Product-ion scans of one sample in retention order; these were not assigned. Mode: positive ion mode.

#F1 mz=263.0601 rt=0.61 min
100.9919,0.33; 119.0026,0.23; 128.0240,0.08; 128.9862,0.42
137.0114,0.07; 145.0181,0.14; 146.9964,0.67; 162.9693,0.07
165.0070,0.60; 173.0122,0.34; 174.9914,0.11; 183.0184,0.68
191.0218,0.57; 193.0028,0.12; 209.0333,0.96; 219.0192,0.31
237.0282,1.00; 255.0380,0.56

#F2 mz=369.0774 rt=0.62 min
135.0028,0.80; 153.0132,0.04; 171.0215,0.04; 179.0299,0.10
197.0399,0.08; 205.0300,0.12; 207.0229,1.00; 208.0282,0.07
223.0387,0.08; 225.0344,0.05

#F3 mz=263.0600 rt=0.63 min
100.9912,0.44; 119.0017,0.22; 128.9855,0.47; 137.0123,0.13
145.0175,0.20; 146.9968,0.65; 163.0294,0.07; 165.0066,0.70
173.0131,0.33; 183.0183,0.89; 191.0230,0.72; 193.0036,0.08
201.0091,0.06; 209.0329,0.95; 210.0374,0.07; 219.0199,0.32
237.0284,1.00; 255.0384,0.65

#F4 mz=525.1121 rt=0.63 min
173.0131,0.11; 191.0236,0.18; 209.0347,0.28; 219.0179,0.33
235.0491,0.06; 237.0279,1.00; 238.0284,0.08; 255.0383,0.74
256.0412,0.07; 263.0435,0.14; 281.0524,0.06; 291.0396,0.27
309.0494,0.73; 310.0526,0.08; 363.0591,0.15

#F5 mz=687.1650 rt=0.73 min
209.0353,0.05; 219.0192,0.08; 237.0284,0.30; 255.0386,0.21
263.0421,0.12; 281.0542,0.08; 291.0389,0.30; 309.0495,1.00
310.0504,0.13; 363.0597,0.78; 364.0626,0.10; 381.0688,0.07

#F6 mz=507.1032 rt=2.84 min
191.0240,0.22; 209.0331,0.39; 219.0170,0.15; 235.0490,0.16
237.0279,0.37; 255.0380,0.30; 263.0419,0.25; 273.0279,0.10
281.0577,0.18; 291.0390,0.44; 309.0489,1.00; 310.0565,0.11
345.0485,0.08; 363.0613,0.83; 364.0629,0.08; 381.0717,0.15
435.0807,0.15; 453.0896,0.08

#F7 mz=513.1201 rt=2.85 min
135.0030,0.16; 207.0245,1.00; 208.0281,0.09; 279.0451,0.71
280.0482,0.07

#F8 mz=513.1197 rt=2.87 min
135.0024,0.17; 207.0243,1.00; 208.0269,0.06; 225.0350,0.05
249.0542,0.04; 279.0453,0.68; 280.0474,0.07

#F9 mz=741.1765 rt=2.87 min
273.0283,0.05; 279.0445,0.14; 291.0388,0.09; 309.0497,0.24
345.0504,0.11; 363.0600,1.00; 364.0634,0.11; 381.0692,0.11
435.0813,0.71; 436.0859,0.16; 453.0921,0.38; 454.0923,0.05
507.1037,0.77; 508.1040,0.13; 525.1122,0.11

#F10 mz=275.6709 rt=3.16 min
70.0668,0.12; 72.0824,0.09; 86.0975,0.06; 91.0552,0.11
112.0880,0.21; 115.0879,0.07; 119.0493,0.14; 136.0758,1.00
137.0793,0.11; 143.0801,0.07; 180.1038,0.12; 185.1033,0.19
197.1287,0.13; 222.1240,0.05; 233.1300,0.05; 239.1501,0.68
240.1532,0.08; 256.1771,0.09

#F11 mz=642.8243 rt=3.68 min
127.0877,0.05; 148.0612,0.05; 155.0801,0.17; 205.0824,0.08
302.1343,1.00; 303.1371,0.16; 528.2861,0.05

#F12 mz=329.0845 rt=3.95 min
117.0318,0.05; 137.0591,0.05; 145.0271,0.07; 177.0550,0.09
185.0444,0.05; 209.0330,0.06; 237.0298,0.07; 257.0631,0.94
258.0662,0.10; 291.0405,0.05; 329.0848,1.00

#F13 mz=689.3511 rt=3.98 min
86.0989,0.10; 101.0718,0.11; 129.1036,0.14; 136.0771,1.00
137.0809,0.14; 181.0993,0.27; 182.0821,0.20; 226.1212,0.31
242.1531,0.10; 247.1085,0.12; 292.1317,0.72; 293.1181,0.32
310.1411,0.22; 389.1864,0.23; 420.2304,0.09; 502.2747,0.13
567.3006,0.25; 568.2998,0.10

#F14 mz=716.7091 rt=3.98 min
129.1036,0.34; 132.1020,0.16; 136.0767,1.00; 203.1426,0.26
227.1151,0.15; 239.1524,0.11; 240.1350,0.14; 249.0993,0.16
250.1202,0.11; 284.1432,0.10; 399.2676,0.19; 405.7372,0.11
519.7581,0.10; 527.3574,0.20; 591.2939,0.12; 601.7914,0.12
713.9055,0.11; 714.4139,0.11

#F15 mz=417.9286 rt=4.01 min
70.0677,0.11; 84.0837,0.13; 86.0991,0.10; 129.1051,0.71
136.0784,1.00; 137.0812,0.10; 230.1543,0.38; 233.1330,0.22
235.1489,0.15; 239.1543,0.30; 254.1547,0.13; 256.1716,0.20
261.1295,0.12; 275.1552,0.14; 311.2135,0.15; 321.1621,0.11
329.2243,0.36; 369.2577,0.11

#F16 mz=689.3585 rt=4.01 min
86.0989,0.08; 101.0732,0.09; 129.1049,0.13; 136.0784,1.00
181.1005,0.30; 182.0855,0.18; 226.1228,0.30; 242.1529,0.12
247.1113,0.15; 264.1395,0.09; 275.1075,0.10; 292.1355,0.68
293.1204,0.33; 310.1475,0.21; 389.1902,0.27; 502.2773,0.14
567.3038,0.20; 598.8225,0.08

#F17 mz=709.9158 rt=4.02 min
129.1046,1.00; 221.1065,0.48; 226.1591,0.38; 230.1557,0.19
233.1329,0.20; 249.1020,0.75; 256.1505,0.22; 284.1447,0.26
377.1644,0.40; 405.7355,0.40; 406.2365,0.23; 505.2603,0.20
576.3004,0.27; 676.0662,0.24; 676.3983,0.31; 676.7343,0.18
708.3346,0.21; 709.9153,0.61

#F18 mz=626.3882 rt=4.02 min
84.0835,0.10; 129.1048,1.00; 130.1066,0.09; 212.1440,0.11
230.1545,0.77; 233.1335,0.18; 256.1707,0.20; 261.1282,0.27
311.2138,0.23; 329.2250,0.66; 330.2272,0.13; 369.2590,0.16
414.3161,0.09; 442.3129,0.23; 499.2778,0.09; 623.0439,0.57
624.0463,0.14; 626.3873,0.21

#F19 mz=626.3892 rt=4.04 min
84.0836,0.09; 129.1048,0.93; 212.1440,0.12; 230.1548,0.63
233.1325,0.17; 239.1531,0.07; 256.1710,0.19; 261.1290,0.20
311.2143,0.25; 329.2250,0.60; 330.2272,0.10; 369.2566,0.15
442.3118,0.20; 499.2826,0.09; 541.0185,0.09; 623.0433,1.00
624.0458,0.22; 626.3907,0.19

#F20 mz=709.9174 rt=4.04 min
129.1047,1.00; 221.1078,0.53; 226.1608,0.27; 233.1361,0.25
249.1030,0.75; 256.1498,0.23; 261.1288,0.18; 266.1312,0.17
284.1436,0.35; 377.1648,0.45; 397.2284,0.17; 405.7367,0.55
505.2637,0.21; 576.3016,0.33; 676.0623,0.25; 676.4000,0.35
676.7358,0.17; 709.9171,0.59

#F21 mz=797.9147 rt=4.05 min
86.0989,0.16; 136.0790,1.00; 137.0798,0.13; 185.1689,0.24
213.1627,0.18; 250.1242,0.35; 278.1205,0.18; 285.1603,0.11
345.1522,0.40; 346.1568,0.10; 456.3036,0.24; 512.2751,0.12
619.3643,0.11; 625.8450,0.16; 626.3569,0.10; 707.3741,0.21
707.8795,0.15; 797.9133,0.13

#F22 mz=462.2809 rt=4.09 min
70.0682,0.26; 86.0999,0.24; 112.0910,0.13; 129.1049,0.26
136.0786,1.00; 137.0806,0.13; 233.1328,0.61; 235.1494,0.39
239.1558,0.34; 261.1287,0.33; 263.1444,0.18; 275.1537,0.13
402.2215,0.15; 405.7364,0.41; 406.2361,0.19; 434.2488,0.22
437.2617,0.18; 451.2749,0.17

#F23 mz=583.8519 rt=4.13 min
84.0834,0.14; 86.0994,0.11; 127.0893,0.22; 129.1044,1.00
136.0788,0.11; 159.0936,0.09; 175.0932,0.16; 226.1586,0.18
230.1534,0.10; 233.1326,0.19; 256.1497,0.25; 260.1461,0.09
261.1284,0.16; 284.1443,0.37; 397.2302,0.11; 405.7362,0.21
406.2371,0.11; 550.3438,0.15

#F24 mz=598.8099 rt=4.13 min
86.0994,0.42; 110.0738,1.00; 120.0831,0.48; 129.1045,0.64
132.1033,0.73; 136.0769,0.36; 169.1357,0.39; 197.1325,0.35
217.1364,0.86; 219.1383,0.81; 226.1576,0.70; 245.1330,0.58
266.1647,0.62; 326.1765,0.39; 328.1720,0.46; 371.6946,0.50
395.2110,0.46; 526.2495,0.43

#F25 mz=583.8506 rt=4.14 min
84.0830,0.12; 86.0988,0.11; 125.0735,0.11; 127.0888,0.23
129.1043,1.00; 136.0777,0.13; 159.0938,0.10; 175.0924,0.15
226.1581,0.17; 230.1537,0.10; 233.1325,0.21; 256.1482,0.24
261.1277,0.16; 284.1434,0.36; 397.2292,0.10; 405.7353,0.16
406.2374,0.09; 550.3430,0.14

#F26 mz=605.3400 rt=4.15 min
86.0982,0.08; 127.0887,0.13; 129.1040,0.09; 136.0778,1.00
137.0808,0.10; 155.0839,0.38; 175.1215,0.16; 181.0995,0.41
183.1514,0.20; 211.1472,0.11; 240.1738,0.12; 256.1483,0.08
268.1697,0.26; 292.1335,0.19; 339.2457,0.09; 351.2072,0.14
464.7590,0.19; 530.3491,0.15

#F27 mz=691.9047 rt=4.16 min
129.1040,1.00; 173.1295,0.22; 226.1214,0.31; 231.1288,0.21
355.1646,0.37; 405.7386,0.22; 435.2830,0.19; 506.9761,0.26
519.3201,0.30; 549.6536,0.52; 549.9883,0.52; 550.3248,0.27
582.6760,0.24; 583.0162,0.27; 646.8987,0.68; 647.3969,0.47
647.8982,0.22; 662.4077,0.23

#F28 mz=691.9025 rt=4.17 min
86.0987,0.45; 129.1044,0.95; 226.1207,0.47; 244.0970,0.40
355.1676,0.44; 431.9363,0.32; 506.9724,0.31; 519.3211,0.53
549.6523,0.66; 549.9875,0.87; 550.3215,0.48; 582.6785,0.35
583.0125,0.51; 632.9001,0.31; 646.8954,1.00; 647.3947,0.91
647.9019,0.35; 662.4087,0.43

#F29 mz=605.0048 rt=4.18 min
86.0983,0.13; 127.0897,0.11; 129.1054,0.08; 136.0780,1.00
137.0783,0.11; 155.0841,0.43; 175.1207,0.14; 181.1009,0.50
183.1515,0.12; 202.0882,0.08; 211.1465,0.14; 213.1618,0.10
240.1740,0.18; 268.1679,0.22; 292.1357,0.13; 351.2076,0.12
464.7637,0.16; 530.3470,0.18

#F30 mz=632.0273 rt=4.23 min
84.0827,0.15; 86.0980,1.00; 129.1027,0.31; 132.1030,0.70
173.1295,0.47; 183.1505,0.51; 201.1252,0.19; 211.1455,0.42
226.1562,0.78; 245.1869,0.25; 280.1669,0.37; 298.1785,0.39
331.1746,0.31; 342.6777,0.14; 459.2336,0.60; 460.2377,0.15
507.2451,0.21; 611.3062,0.13

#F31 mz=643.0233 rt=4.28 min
86.0967,0.18; 136.0753,1.00; 155.0808,0.31; 175.1190,0.19
183.1485,0.29; 211.1441,0.17; 240.1704,0.14; 249.1588,0.53
250.1611,0.12; 266.1132,0.15; 268.1653,0.26; 277.1554,0.13
292.1291,0.12; 351.2007,0.28; 379.1969,0.16; 464.7514,0.24
465.2510,0.14; 530.3378,0.20

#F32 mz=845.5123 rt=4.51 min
183.1496,0.13; 211.1441,0.22; 292.1291,0.09; 339.2025,0.26
391.1984,0.10; 452.2863,0.27; 453.2912,0.08; 502.2654,0.15
504.2825,0.06; 522.2917,0.08; 587.3558,0.08; 601.3350,0.11
615.3501,0.22; 616.3519,0.10; 714.4179,0.22; 715.4225,0.10
732.4262,0.08; 845.5118,1.00

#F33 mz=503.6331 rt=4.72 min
86.0976,0.09; 119.0489,0.05; 136.0763,1.00; 137.0793,0.08
193.0977,0.20; 221.0931,0.11; 249.1605,0.13; 253.1622,0.04
258.1057,0.05; 260.1980,0.05; 334.1781,0.09

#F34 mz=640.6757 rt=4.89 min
119.0470,0.04; 129.1018,0.07; 136.0752,1.00; 137.0788,0.10
147.0439,0.09; 169.1324,0.09; 181.0980,0.31; 182.1011,0.07
197.1301,0.07; 258.0742,0.04; 258.1070,0.05; 264.1375,0.04
275.1047,0.07; 292.1295,0.25; 421.1706,0.04

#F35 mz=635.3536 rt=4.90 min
70.0665,0.08; 86.0977,0.09; 136.0760,1.00; 137.0785,0.11
147.0430,0.09; 155.0836,0.05; 169.1324,0.12; 181.0973,0.33
183.1489,0.10; 197.1296,0.06; 202.0858,0.06; 231.1692,0.08
264.1339,0.10; 275.1017,0.13; 292.1300,0.23; 293.1295,0.06
421.1647,0.08; 587.3417,0.05

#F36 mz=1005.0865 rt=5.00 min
136.0748,0.41; 199.1821,0.30; 211.1449,0.17; 227.1771,0.45
258.1073,0.18; 292.1298,0.51; 342.2409,0.50; 390.2374,0.21
407.2643,0.16; 421.1724,0.44; 518.2968,0.30; 534.2537,0.25
647.3401,0.67; 648.3389,0.26; 681.4184,0.16; 891.5027,0.16
995.6030,0.16; 1005.0837,1.00

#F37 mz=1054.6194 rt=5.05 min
136.0758,0.13; 199.1808,0.09; 227.1755,0.17; 292.1294,0.19
390.2388,0.10; 421.1724,0.20; 441.3075,0.19; 518.2974,0.14
534.2561,0.11; 647.3400,0.42; 648.3431,0.14; 843.4604,0.09
939.0370,0.10; 939.5372,0.11; 956.5453,0.11; 995.5779,0.09
996.0805,0.09; 1054.6198,1.00

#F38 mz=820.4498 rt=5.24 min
120.0814,1.00; 136.0749,0.42; 226.1182,0.30; 231.1701,0.27
269.1074,0.28; 278.1483,0.37; 296.1622,0.24; 380.1734,0.51
397.1638,0.31; 485.2397,0.54; 485.7390,0.29; 533.7678,0.25
632.8166,0.31; 673.3409,0.36; 682.3486,0.38; 682.8539,0.33
747.8643,0.33; 748.3680,0.32

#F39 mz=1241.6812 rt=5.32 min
441.3074,0.84; 649.3232,0.70; 730.9525,0.85; 731.4537,0.62
734.3729,0.73; 734.8762,0.58; 807.9072,0.67; 808.4086,0.60
864.4495,0.84; 864.9500,0.80; 920.9918,0.64; 921.4932,0.66
1131.0729,0.85; 1131.5751,0.98; 1132.0758,0.61; 1151.6925,0.88
1152.6959,0.54; 1241.6816,1.00

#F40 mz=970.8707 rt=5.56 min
86.0978,0.55; 120.0799,0.38; 136.0766,0.43; 169.1328,0.44
183.1501,0.49; 197.1283,0.43; 211.1420,0.55; 219.0796,0.58
231.1690,1.00; 247.0741,0.36; 292.1278,0.36; 339.2045,0.72
344.1292,0.40; 410.2405,0.39; 441.3068,0.75; 557.3045,0.36
656.3058,0.50; 916.4550,0.39

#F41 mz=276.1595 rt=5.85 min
115.0546,0.22; 116.0560,0.05; 117.0729,0.06; 135.0444,1.00
136.0486,0.08; 143.0483,0.29; 150.0560,0.07; 159.0432,0.06
171.0451,0.15; 173.0587,0.11; 201.0557,0.71; 202.0608,0.12
256.2633,0.07; 274.1467,0.08; 274.2745,0.22

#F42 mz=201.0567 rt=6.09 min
103.0553,0.05; 115.0550,1.00; 116.0586,0.14; 143.0508,0.35
159.0472,0.05; 171.0423,0.06; 201.0539,0.15

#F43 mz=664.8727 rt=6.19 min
110.0707,0.09; 120.0806,0.20; 199.1071,0.13; 204.1332,0.10
217.1371,0.07; 226.1175,0.08; 227.1030,0.17; 244.0940,0.08
338.6864,0.09; 351.2014,0.10; 519.3094,0.10; 540.0043,0.10
549.6436,0.07; 550.3094,0.09; 622.0312,1.00; 623.0242,0.13
646.8958,0.13; 647.3759,0.11

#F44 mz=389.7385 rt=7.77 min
136.9291,0.07; 154.9419,0.14; 172.9509,0.10; 190.9622,0.19
192.9579,0.06; 201.0454,0.05; 210.9665,0.10; 228.9801,0.09
246.9890,0.06; 343.1956,1.00; 344.1985,0.23; 361.2051,0.49
362.2087,0.18; 387.3009,0.07

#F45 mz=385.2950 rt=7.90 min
190.9627,0.05; 343.1940,0.20; 361.2125,0.06; 383.3134,0.06
385.2927,1.00

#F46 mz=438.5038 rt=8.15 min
89.0592,0.11; 133.0841,0.08; 239.1477,0.13; 319.1974,0.04
337.2046,0.13; 355.2120,0.04; 438.5042,1.00

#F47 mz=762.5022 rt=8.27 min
120.9662,0.08; 164.0086,0.16; 203.1791,0.06; 313.2729,0.08
330.2805,0.05; 339.2914,0.21; 599.5043,0.10; 600.5114,0.05
621.4850,0.24; 622.4894,0.09; 623.5037,0.38; 624.5045,0.17
625.5190,1.00; 626.5237,0.29; 719.4656,0.14; 720.4626,0.05
762.5031,0.18

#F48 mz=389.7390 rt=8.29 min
136.9307,0.08; 154.9417,0.30; 172.9541,0.15; 190.9620,0.13
192.9595,0.06; 210.9685,0.20; 228.9766,0.08; 343.1953,1.00
344.1976,0.22; 361.2048,0.37; 362.2088,0.17

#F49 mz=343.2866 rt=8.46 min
86.0969,0.07; 125.0006,0.21; 184.0735,1.00; 185.0768,0.05
264.2694,0.78; 265.2711,0.12

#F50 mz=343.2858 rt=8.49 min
86.0974,0.07; 125.0002,0.22; 184.0737,1.00; 185.0789,0.04
256.2629,0.04; 264.2681,0.67; 265.2719,0.14

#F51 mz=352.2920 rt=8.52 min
86.0974,0.06; 125.0003,0.18; 184.0733,1.00; 185.0755,0.08
264.2692,0.69; 265.2722,0.12

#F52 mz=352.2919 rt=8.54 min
86.0976,0.06; 125.0004,0.23; 184.0736,1.00; 185.0768,0.06
264.2690,0.73; 265.2717,0.14

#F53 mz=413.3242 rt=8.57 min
180.9577,0.03; 198.9651,0.03; 216.9750,0.05; 258.0428,0.03
264.2675,0.07; 362.2641,0.05; 371.2651,0.15; 371.7660,0.07
372.2719,0.03; 413.3250,1.00

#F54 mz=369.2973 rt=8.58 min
162.9468,0.06; 180.9570,0.12; 184.0773,0.04; 198.9673,0.12
216.9795,0.10; 264.2650,0.09; 362.2615,0.09; 369.2974,1.00

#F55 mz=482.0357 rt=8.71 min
124.9946,0.05; 184.0745,0.32; 228.2382,0.05; 256.2709,0.05
258.0427,0.06; 264.2705,0.12; 362.2603,0.16; 362.7588,0.05
371.2651,0.14; 371.7700,0.21; 380.2657,0.07; 480.5145,1.00

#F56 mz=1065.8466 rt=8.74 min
184.0741,1.00; 185.0756,0.07; 542.4893,0.07; 666.4847,0.23
667.4873,0.10; 703.5765,0.21; 704.5811,0.10; 725.5573,0.55
726.5618,0.28; 727.5688,0.05

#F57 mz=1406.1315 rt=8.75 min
184.0736,1.00; 185.0763,0.06; 703.5757,0.35; 704.5784,0.13
1406.1449,0.10

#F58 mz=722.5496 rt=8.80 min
86.0979,0.04; 146.9820,0.23; 184.0731,0.10; 502.5011,0.06
520.5125,0.05; 542.4905,0.99; 543.4948,0.28; 666.4831,1.00
667.4885,0.28

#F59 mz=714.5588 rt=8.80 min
146.9802,0.05; 184.0729,1.00; 185.0774,0.05; 542.4902,0.17
543.4949,0.07; 549.4836,0.04; 573.4922,0.10; 574.4854,0.06
575.5018,0.13; 666.4822,0.16; 667.4824,0.10

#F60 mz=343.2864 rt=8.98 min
86.0973,0.07; 125.0008,0.17; 184.0740,1.00; 185.0721,0.05
264.2683,0.68; 265.2707,0.09

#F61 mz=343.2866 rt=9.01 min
86.0974,0.08; 125.0005,0.24; 184.0736,1.00; 185.0764,0.06
264.2684,0.57; 265.2721,0.17

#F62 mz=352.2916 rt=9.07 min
86.0979,0.08; 125.0002,0.16; 184.0733,1.00; 185.0783,0.05
264.2687,0.67; 265.2715,0.17

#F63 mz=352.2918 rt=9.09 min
86.0986,0.05; 124.9996,0.15; 184.0737,1.00; 185.0771,0.07
256.2654,0.04; 264.2692,0.77; 265.2726,0.14

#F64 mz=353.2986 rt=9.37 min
86.0978,0.06; 124.9985,0.13; 184.0742,1.00; 185.0762,0.10
264.2701,0.22; 265.2759,0.04

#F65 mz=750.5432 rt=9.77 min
146.9816,1.00; 184.0735,0.99; 279.2684,0.10; 327.2897,0.11
361.2735,0.12; 364.2592,0.08; 387.2878,0.58; 388.2929,0.20
439.2178,0.07; 549.4860,0.46; 550.4948,0.13; 571.4706,0.81
572.4731,0.18; 609.5219,0.12; 613.5187,0.34; 614.5215,0.09
695.4608,0.92; 696.4640,0.21

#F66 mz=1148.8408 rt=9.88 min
146.9815,0.07; 184.0737,1.00; 185.0778,0.06; 597.4855,0.10
721.4780,0.16; 722.4823,0.06; 758.5693,0.49; 759.5743,0.21
760.5777,0.05; 780.5522,0.67; 781.5555,0.30; 782.5573,0.08

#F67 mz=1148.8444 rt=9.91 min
146.9820,0.08; 184.0733,1.00; 185.0762,0.06; 597.4825,0.09
721.4769,0.18; 722.4818,0.07; 758.5695,0.56; 759.5734,0.24
760.5774,0.06; 780.5508,0.75; 781.5552,0.31; 782.5566,0.07

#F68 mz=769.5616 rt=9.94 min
146.9826,0.10; 184.0735,1.00; 185.0771,0.06; 575.5067,0.05
597.4899,0.09; 598.4893,0.04; 625.5198,0.57; 626.5239,0.32
627.5346,0.47; 628.5377,0.18; 721.4753,0.12; 722.4825,0.06
758.5695,0.12; 759.5726,0.06

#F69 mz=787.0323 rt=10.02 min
184.0735,0.94; 185.0767,0.10; 341.3066,0.05; 354.2801,0.05
478.3294,0.06; 502.3288,0.09; 651.5354,1.00; 652.5377,0.05
783.5696,0.07; 784.5833,0.05

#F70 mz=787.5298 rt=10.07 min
184.0734,0.91; 185.0762,0.10; 341.3058,0.05; 354.2801,0.05
478.3281,0.05; 502.3289,0.09; 651.5353,1.00; 652.5368,0.13
784.5836,0.08

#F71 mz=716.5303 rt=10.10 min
184.0748,0.53; 185.0813,0.05; 239.2377,0.07; 263.2379,0.05
306.2805,0.04; 313.2713,0.10; 575.3970,0.05; 575.5051,1.00
576.5109,0.43; 577.5105,0.12

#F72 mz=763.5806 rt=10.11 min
184.0735,1.00; 185.0767,0.25; 186.0781,0.10; 760.5756,0.13

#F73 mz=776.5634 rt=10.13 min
86.0974,0.08; 146.9819,0.98; 164.9914,0.05; 184.0734,0.25
239.2370,0.04; 387.2901,0.28; 388.2920,0.08; 390.2747,0.05
465.2396,0.05; 575.5041,0.44; 576.5075,0.13; 597.4849,0.89
598.4885,0.24; 637.5552,0.05; 721.4780,1.00; 722.4814,0.27

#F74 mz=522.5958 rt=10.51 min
270.3132,0.04; 381.3300,0.03; 519.5782,0.03; 520.5799,0.24
522.5974,1.00

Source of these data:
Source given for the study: food fermentation metagenome
Acquired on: maXis
Study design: Global FoodOmics study of food samples including chocolate, tea, egg, dairy and others from a plate of fermented or ethanol-extracted foods. Runs are different food items analysed by LC-MS/MS, plus solvent blanks and standards. The design is a survey of food types rather than a treatment comparison.
Method: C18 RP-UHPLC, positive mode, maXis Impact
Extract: ethanol
Data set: GFOP - Food - Plate6 chocolate tea egg
